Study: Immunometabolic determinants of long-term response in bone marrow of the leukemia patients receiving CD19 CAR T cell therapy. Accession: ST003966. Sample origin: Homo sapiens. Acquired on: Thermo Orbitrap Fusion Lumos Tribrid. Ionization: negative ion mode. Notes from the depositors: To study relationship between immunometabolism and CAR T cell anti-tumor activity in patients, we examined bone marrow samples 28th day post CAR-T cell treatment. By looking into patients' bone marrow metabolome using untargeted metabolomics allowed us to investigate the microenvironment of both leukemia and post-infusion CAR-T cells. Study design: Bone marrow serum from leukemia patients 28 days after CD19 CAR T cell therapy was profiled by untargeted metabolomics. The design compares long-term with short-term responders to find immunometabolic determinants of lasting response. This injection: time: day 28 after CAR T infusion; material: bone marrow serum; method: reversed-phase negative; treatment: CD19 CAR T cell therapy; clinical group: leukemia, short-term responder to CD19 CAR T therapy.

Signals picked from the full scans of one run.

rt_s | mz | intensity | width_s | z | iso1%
444 | 354.0111 | 2.5e5 | 4 | - | -
444 | 451.1250 | 2.4e5 | 2 | - | -
444 | 207.0121 | 3.0e5 | 4 | - | -
444 | 384.0247 | 2.4e5 | 5 | - | -
444 | 430.0304 | 2.2e5 | 5 | - | -
444 | 609.2534 | 2.2e5 | 3 | - | -
445 | 331.1300 | 5.0e5 | 2 | - | -
445 | 168.9894 | 4.3e5 | 26 | - | -
446 | 227.0925 | 3.6e5 | 4 | - | -
446 | 450.1774 | 2.2e5 | 2 | - | -
447 | 440.0416 | 1.1e6 | 2 | 1 | 22
448 | 273.0074 | 2.2e5 | 3 | - | -
449 | 453.1770 | 9.0e5 | 3 | 1 | 24
449 | 151.0764 | 3.3e5 | 3 | - | -
449 | 548.1235 | 3.2e5 | 2 | - | -
449 | 283.1186 | 2.1e5 | 3 | - | -
450 | 407.0963 | 4.5e5 | 2 | - | -
450 | 310.0505 | 3.7e5 | 3 | - | -
450 | 243.1238 | 2.1e5 | 5 | - | -
450 | 527.2862 | 8.7e5 | 2 | 1 | 33
450 | 214.1448 | 4.3e5 | 3 | - | -
450 | 199.0976 | 2.8e5 | 6 | - | -
451 | 493.2081 | 2.3e5 | 3 | - | -
451 | 503.1924 | 2.2e5 | 2 | - | -
451 | 509.2391 | 7.5e5 | 2 | 1 | 29
451 | 543.2810 | 4.9e5 | 2 | - | -
451 | 283.0281 | 3.8e5 | 3 | - | -
451 | 245.1394 | 1.9e5 | 3 | - | -
452 | 157.0419 | 1.1e6 | 3 | - | -
452 | 411.2028 | 7.8e5 | 2 | 1 | 22
452 | 329.1906 | 4.4e5 | 3 | - | -
453 | 137.0244 | 3.2e5 | 6 | - | -
454 | 541.2655 | 8.5e5 | 3 | 1 | 29
454 | 385.1689 | 4.5e5 | 6 | 1 | 21
455 | 530.1644 | 2.6e5 | 3 | - | -
456 | 362.1070 | 6.0e5 | 2 | - | -
456 | 331.1300 | 5.9e5 | 3 | - | -
456 | 138.0197 | 4.3e5 | 6 | - | -
456 | 226.9949 | 7.3e5 | 31 | - | -
456 | 162.9989 | 3.3e5 | 26 | - | -
